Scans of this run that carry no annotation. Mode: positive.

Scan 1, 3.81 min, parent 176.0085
77.001(225)
77.987(113)
85.959(74)
86.001(521)
87.000(70)
89.027(86)
90.002(112)
95.010(999)
96.008(50)
104.013(828)
106.016(124)
107.002(134)
116.007(291)
118.948(114)
118.995(84)
125.014(189)
146.005(87)

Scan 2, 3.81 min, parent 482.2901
107.049(592)
108.052(86)
121.029(999)
121.064(86)
122.033(43)
133.064(59)
145.064(82)
147.079(60)
150.093(55)
173.096(35)
176.107(54)
180.067(56)
316.266(310)
317.272(88)
334.274(33)
464.282(496)
465.281(119)
482.291(88)

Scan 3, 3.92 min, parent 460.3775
102.092(52)
107.049(999)
108.053(76)
109.103(45)
122.059(47)
123.117(55)
125.082(50)
127.118(59)
145.057(87)
158.186(93)
164.107(77)
177.112(42)
193.153(52)
210.226(46)
286.226(72)
316.227(49)
316.269(533)
362.271(48)

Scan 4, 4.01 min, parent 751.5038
83.084(54)
196.206(63)
226.218(57)
227.094(120)
266.081(107)
280.098(99)
371.119(235)
372.126(133)
373.130(140)
524.285(237)
525.289(118)
549.293(58)
567.313(68)
702.457(131)
720.470(64)
733.501(209)
734.505(80)
751.509(999)

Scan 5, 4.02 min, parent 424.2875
167.075(32)
169.090(41)
180.080(77)
181.088(116)
182.100(47)
183.105(46)
194.098(40)
206.099(39)
264.176(50)
292.172(141)
293.177(37)
294.186(35)
324.199(335)
325.202(74)
374.273(70)
392.263(125)
393.268(36)
424.290(999)

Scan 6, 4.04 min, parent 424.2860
168.082(46)
180.080(114)
181.091(165)
182.098(74)
183.105(59)
194.095(84)
195.102(44)
196.115(60)
204.140(55)
292.172(276)
293.172(52)
294.185(49)
324.200(471)
325.206(112)
374.269(111)
392.263(95)
406.281(72)
424.289(999)

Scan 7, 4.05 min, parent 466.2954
91.055(40)
107.050(411)
133.070(41)
135.069(45)
136.076(93)
150.092(616)
151.096(64)
160.075(39)
161.085(136)
174.093(78)
196.214(41)
226.220(47)
314.252(238)
315.255(58)
316.269(76)
317.271(46)
332.257(34)
466.301(999)

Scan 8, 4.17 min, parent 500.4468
107.049(633)
109.104(115)
121.067(181)
133.088(72)
138.085(128)
145.054(87)
149.092(71)
150.105(91)
155.038(57)
171.119(82)
173.089(59)
198.223(507)
222.039(68)
251.081(91)
283.145(84)
330.255(94)
482.391(94)
500.451(999)

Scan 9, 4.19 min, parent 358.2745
81.030(234)
84.081(236)
86.098(403)
91.053(304)
97.065(141)
105.044(267)
105.068(542)
109.101(152)
129.073(172)
133.066(225)
147.120(197)
157.100(162)
175.115(238)
193.139(142)
227.153(149)
245.185(416)
260.208(218)
358.274(999)

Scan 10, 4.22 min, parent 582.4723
81.069(13)
109.101(47)
112.125(12)
119.085(25)
137.096(15)
154.123(267)
155.121(21)
172.133(14)
194.154(19)
228.159(56)
246.170(89)
252.200(12)
313.273(42)
466.398(29)
484.398(111)
485.400(35)
524.434(45)
582.473(999)

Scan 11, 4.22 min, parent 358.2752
79.053(407)
86.096(116)
95.075(98)
95.087(118)
105.038(236)
107.050(395)
112.075(247)
143.090(91)
149.061(141)
151.112(107)
167.141(82)
173.134(103)
175.117(107)
192.071(100)
192.138(550)
234.146(135)
273.186(399)
358.274(999)

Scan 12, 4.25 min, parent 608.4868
83.085(14)
105.042(15)
109.102(35)
119.085(21)
135.114(23)
136.108(19)
154.122(318)
228.158(35)
246.169(90)
252.195(14)
339.288(58)
344.251(17)
422.338(14)
492.400(41)
510.420(90)
511.441(19)
550.440(45)
608.490(999)

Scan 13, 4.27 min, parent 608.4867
81.069(25)
84.077(23)
91.053(33)
107.084(27)
109.097(25)
137.099(35)
149.129(36)
154.123(263)
194.153(75)
228.156(19)
246.167(80)
265.167(20)
344.249(33)
509.457(22)
510.415(111)
510.618(21)
511.434(20)
608.491(999)

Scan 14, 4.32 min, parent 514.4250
83.085(75)
93.071(51)
105.042(57)
107.049(687)
108.050(69)
125.096(47)
133.061(116)
145.063(52)
149.079(95)
150.090(213)
151.094(71)
162.097(66)
173.098(60)
176.107(133)
210.220(70)
316.263(999)
317.265(163)
514.425(888)

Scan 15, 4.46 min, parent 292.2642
84.077(38)
85.060(53)
86.093(85)
91.042(79)
93.074(93)
95.088(58)
105.044(81)
112.075(326)
115.969(116)
125.086(68)
135.119(41)
154.118(52)
163.153(70)
172.911(88)
179.110(52)
182.154(175)
197.117(79)
292.265(999)

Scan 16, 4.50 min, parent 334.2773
74.061(45)
79.021(280)
88.069(30)
93.067(24)
101.124(42)
102.089(32)
107.048(170)
176.107(22)
189.053(32)
208.204(40)
256.227(34)
256.264(999)
257.266(60)
297.283(36)
316.266(59)
317.262(40)
334.274(96)

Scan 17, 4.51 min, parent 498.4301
107.049(575)
109.098(48)
111.049(41)
112.074(45)
125.080(38)
135.068(79)
149.086(52)
150.089(87)
159.079(66)
176.105(167)
210.223(150)
211.226(55)
316.263(999)
317.271(147)
318.279(37)
342.262(46)
427.333(42)
498.429(387)

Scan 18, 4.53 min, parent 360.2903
81.068(119)
84.079(215)
86.097(244)
95.085(104)
96.083(226)
112.075(122)
119.909(99)
124.113(559)
125.114(124)
140.107(145)
151.086(88)
152.106(999)
153.115(264)
162.098(86)
166.121(183)
203.182(87)
276.813(93)
360.288(770)

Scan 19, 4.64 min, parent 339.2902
79.046(97)
81.030(140)
81.070(57)
83.085(102)
84.083(80)
85.095(74)
91.057(81)
95.067(76)
95.086(142)
103.094(59)
107.084(72)
135.113(257)
149.134(235)
158.959(78)
263.236(70)
264.239(85)
322.247(64)
339.293(999)

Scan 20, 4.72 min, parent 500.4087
81.074(266)
91.050(158)
107.049(805)
109.102(191)
121.065(195)
147.080(164)
154.128(173)
162.088(284)
165.127(182)
167.176(161)
302.248(999)
303.238(199)
303.257(225)
341.205(151)
422.333(159)
482.399(728)
483.409(365)
500.412(510)

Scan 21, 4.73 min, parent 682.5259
83.085(262)
93.071(265)
95.085(401)
107.086(294)
109.100(250)
119.079(233)
145.105(414)
149.134(429)
185.133(205)
277.221(286)
318.287(350)
335.259(628)
337.275(268)
351.260(280)
489.361(313)
529.394(999)
611.479(626)
629.475(419)

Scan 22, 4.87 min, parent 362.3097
79.005(46)
79.022(349)
88.072(36)
118.979(39)
144.138(37)
152.949(26)
153.958(26)
170.967(59)
280.868(30)
283.723(25)
284.007(30)
284.235(39)
284.295(999)
285.303(101)
298.886(68)

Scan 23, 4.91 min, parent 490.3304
98.022(131)
112.073(287)
118.073(135)
135.043(334)
143.048(114)
173.063(140)
175.076(119)
178.125(209)
183.049(112)
187.073(114)
201.054(999)
246.189(117)
251.048(203)
286.142(471)
287.151(207)
308.215(131)
418.297(561)
490.336(824)

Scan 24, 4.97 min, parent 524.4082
83.083(37)
95.084(40)
107.050(280)
133.063(33)
133.086(39)
147.077(40)
150.089(51)
160.075(33)
176.072(33)
176.108(134)
316.263(266)
317.266(93)
358.271(77)
386.270(77)
418.369(45)
454.334(41)
496.413(103)
524.413(999)

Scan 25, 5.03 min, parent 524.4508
81.066(573)
85.100(589)
89.058(999)
107.048(967)
177.085(395)
177.112(735)
194.083(554)
216.102(326)
235.150(389)
243.231(441)
244.233(518)
316.256(357)
335.257(460)
349.295(784)
354.284(387)
390.302(558)
393.290(608)
489.431(380)

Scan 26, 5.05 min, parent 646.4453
95.086(98)
107.049(977)
134.058(62)
136.075(66)
145.063(99)
147.081(129)
150.092(464)
159.083(87)
176.108(217)
180.065(162)
187.111(61)
210.223(230)
316.266(999)
317.264(178)
358.234(65)
372.256(188)
464.283(62)
646.451(867)

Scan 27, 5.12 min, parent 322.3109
81.070(58)
84.079(58)
86.097(109)
108.055(79)
112.075(97)
113.060(43)
113.079(52)
154.122(39)
156.123(54)
168.137(42)
171.035(28)
189.053(33)
203.070(31)
280.300(55)
280.866(37)
298.891(40)
322.312(999)

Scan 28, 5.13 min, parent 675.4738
107.049(157)
120.080(31)
135.091(29)
136.106(23)
145.066(31)
163.083(59)
177.105(25)
192.084(51)
206.104(29)
316.268(53)
345.255(601)
346.260(158)
347.268(23)
465.306(77)
466.318(43)
647.478(450)
648.479(147)
675.474(999)

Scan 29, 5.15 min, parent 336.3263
72.046(10)
83.049(12)
83.085(11)
86.095(135)
95.949(12)
96.087(19)
105.043(15)
112.075(166)
113.077(24)
126.090(18)
127.102(40)
140.105(68)
143.129(14)
154.121(16)
168.136(32)
229.964(17)
293.270(12)
336.326(999)

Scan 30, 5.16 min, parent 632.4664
83.085(37)
95.085(44)
97.101(40)
107.050(387)
108.053(43)
109.100(52)
133.064(71)
145.065(102)
150.090(140)
176.104(61)
177.110(37)
196.208(146)
210.221(160)
316.265(530)
317.265(89)
334.272(47)
336.326(63)
632.467(999)

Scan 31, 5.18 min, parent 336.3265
112.077(97)
113.081(185)
154.125(79)
189.055(63)
196.166(39)
227.056(62)
231.086(58)
258.278(63)
259.099(86)
260.097(76)
336.328(999)

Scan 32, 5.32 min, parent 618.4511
107.050(459)
120.058(32)
123.114(76)
133.064(66)
145.061(69)
146.065(49)
147.083(37)
162.093(64)
240.199(30)
285.224(34)
288.232(200)
289.241(119)
302.248(132)
358.234(28)
590.466(186)
591.465(127)
592.476(48)
618.457(999)

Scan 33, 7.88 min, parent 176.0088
76.998(94)
77.987(54)
79.023(25)
86.003(459)
86.994(109)
95.009(999)
96.001(53)
97.005(24)
99.004(21)
104.015(212)
107.001(58)
109.988(30)
116.006(261)
120.960(27)
125.010(112)
146.007(111)

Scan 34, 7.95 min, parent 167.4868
78.013(309)
84.960(75)
85.943(70)
87.020(186)
92.997(184)
95.982(77)
99.015(134)
100.001(999)
101.999(849)
108.017(516)
109.005(282)
115.983(73)
120.959(81)
138.017(160)
138.992(178)
140.928(70)
151.999(107)
153.959(88)

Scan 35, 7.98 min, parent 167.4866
72.939(109)
82.981(86)
83.988(92)
87.022(108)
90.910(105)
92.992(360)
93.021(128)
94.111(146)
100.001(629)
100.992(223)
102.000(999)
102.993(259)
108.015(343)
109.006(198)
110.009(84)
120.988(116)
125.989(121)
138.019(216)

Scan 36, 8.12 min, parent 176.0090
77.000(59)
77.987(249)
80.020(44)
86.003(477)
86.991(160)
95.009(999)
96.001(217)
100.982(44)
102.954(38)
104.000(125)
104.015(256)
105.013(39)
106.998(45)
107.991(48)
116.007(545)
117.005(44)
125.011(130)
146.005(134)

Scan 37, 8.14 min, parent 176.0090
76.997(106)
77.990(147)
81.997(35)
86.004(450)
88.005(71)
94.950(46)
95.010(999)
96.003(65)
99.006(45)
104.014(278)
107.001(124)
107.987(30)
108.994(23)
116.006(364)
118.945(38)
124.987(37)
125.011(104)
146.009(188)

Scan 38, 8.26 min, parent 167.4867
91.885(115)
91.986(249)
92.992(999)
100.002(299)
100.989(181)
101.999(430)
109.007(531)
111.006(128)
137.016(124)
138.022(163)
155.024(130)

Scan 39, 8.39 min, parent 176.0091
76.999(81)
77.986(46)
86.004(249)
86.050(59)
86.993(118)
95.008(999)
95.996(56)
97.007(56)
97.993(50)
104.012(334)
106.998(67)
108.993(43)
109.987(43)
116.003(221)

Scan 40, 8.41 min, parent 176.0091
76.998(105)
77.988(76)
86.001(385)
86.990(53)
95.009(999)
95.999(41)
97.001(40)
104.015(126)
105.018(39)
108.981(48)
116.005(229)
116.999(23)
117.153(24)
146.007(42)

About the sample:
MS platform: Maxis II HD Bruker q-TOF
Sample: run type: standard; material: (2R,3R,6R)-5-[(1E,3E)-hepta-1,3-dienyl]-2,3-dihydroxy-6-(hydroxymethyl)cyclohexan-1-one
Data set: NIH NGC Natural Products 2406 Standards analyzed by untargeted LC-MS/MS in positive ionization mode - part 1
